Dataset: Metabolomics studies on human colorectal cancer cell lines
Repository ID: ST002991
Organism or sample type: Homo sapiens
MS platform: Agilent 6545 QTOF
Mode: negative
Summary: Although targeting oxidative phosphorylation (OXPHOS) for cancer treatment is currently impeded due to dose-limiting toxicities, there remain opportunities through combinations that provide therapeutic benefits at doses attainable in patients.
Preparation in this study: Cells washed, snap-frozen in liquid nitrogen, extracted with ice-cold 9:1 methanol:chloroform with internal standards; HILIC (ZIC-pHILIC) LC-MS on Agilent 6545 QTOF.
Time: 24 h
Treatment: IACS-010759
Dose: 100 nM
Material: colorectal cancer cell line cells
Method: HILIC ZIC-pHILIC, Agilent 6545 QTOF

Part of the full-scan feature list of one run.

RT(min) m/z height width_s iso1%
28.76 292.891 1.2e5 5 23
28.76 292.911 6.4e4 6 -
28.76 310.903 5.1e4 5 -
28.76 234.922 1.4e4 22 -
28.76 115.920 1.3e4 6 -
28.77 96.960 2.6e4 15 -
28.78 126.905 3.3e4 12 -
28.79 126.919 1.7e4 11 -
28.96 471.940 7.0e4 19 5
28.96 471.964 3.6e4 10 -
28.96 135.945 2.8e4 18 -
28.96 498.952 2.6e4 13 -
28.98 135.960 1.4e4 18 -
28.98 137.940 1.1e4 20 -
28.99 526.041 3.5e4 43 32
29.02 352.078 2.6e5 77 21
29.04 353.101 2.9e4 74 -
29.04 397.061 1.1e4 78 22
29.14 417.096 1.4e4 6 -
29.30 1170.977 1.1e4 134 -
29.31 417.096 1.5e4 6 29
29.34 249.995 2.6e5 135 -
29.34 1169.975 4.6e4 135 -
29.36 248.975 1.3e7 139 4
29.44 435.106 3.7e4 31 -
29.44 164.035 1.4e4 80 -
29.45 526.066 1.9e4 18 -
29.45 396.863 1.1e4 7 32
29.46 336.898 3.0e4 7 -
29.46 434.099 1.5e4 24 -
29.46 336.920 1.4e4 7 -
29.46 325.205 1.4e4 60 23
29.51 417.096 1.9e4 7 -
29.67 417.096 1.9e4 5 26
29.80 471.965 1.4e4 4 -
29.88 544.966 1.2e4 98 -
30.25 238.978 1.2e4 4 -
30.26 230.986 6.3e4 3 6
30.26 231.005 2.9e4 3 -
30.26 180.989 2.9e4 4 -
30.26 188.035 2.7e4 4 -
30.26 288.975 2.3e4 4 -
30.26 338.972 2.3e4 4 -
30.26 388.968 2.2e4 3 -
30.26 538.960 2.2e4 3 12
30.26 488.963 2.2e4 3 -
30.26 130.992 2.1e4 4 -
30.26 438.966 2.1e4 4 -
30.26 294.982 1.9e4 3 -
30.26 144.045 1.9e4 4 13
30.26 244.985 1.6e4 5 -
30.26 181.006 1.5e4 4 -
30.26 223.170 1.3e4 5 19
30.26 194.989 1.3e4 4 -
30.26 188.052 1.3e4 4 -
30.26 288.996 1.2e4 4 -
30.26 588.956 1.2e4 4 -
30.26 388.991 1.1e4 3 -
30.26 438.990 1.1e4 7 -
30.27 280.983 5.6e4 5 7
30.27 344.978 4.4e4 5 8
30.27 281.003 2.6e4 5 -
30.27 344.999 2.1e4 5 -
30.27 380.976 1.1e4 45 -
30.28 330.979 2.5e4 9 8
30.28 444.973 1.9e4 53 13
30.28 115.921 1.4e4 16 -
30.29 126.905 3.1e4 43 -
30.29 394.997 1.7e4 10 -
30.29 494.970 1.4e4 64 -
30.31 94.981 1.6e5 9 -
30.31 252.015 8.3e4 99 26
30.31 435.084 7.4e4 97 25
30.31 94.993 7.4e4 9 -
30.31 252.034 4.3e4 102 -
30.31 336.898 4.0e4 5 -
30.31 311.168 3.5e4 9 23
30.31 394.975 3.4e4 9 11
30.31 325.184 3.1e4 9 22
30.31 526.043 2.7e4 7 33
30.31 76.970 2.6e4 9 -
30.31 337.905 2.5e4 74 -
30.31 252.998 2.1e4 104 -
30.31 440.873 2.0e4 7 31
30.31 336.920 1.9e4 5 -
30.31 311.188 1.7e4 9 23
30.31 126.919 1.6e4 38 -
30.31 172.958 1.5e4 5 -
30.31 325.205 1.5e4 9 24
30.31 190.014 1.5e4 131 20
30.31 297.153 1.3e4 8 21
30.31 331.001 1.3e4 10 -
30.31 76.981 1.3e4 10 -
30.31 135.945 1.1e4 7 -
30.32 417.074 5.1e4 113 24
30.32 435.107 4.1e4 22 -
30.32 234.004 2.3e4 120 -
30.32 339.200 1.7e4 9 25
30.32 234.023 1.3e4 113 -
30.32 396.866 1.2e4 5 26
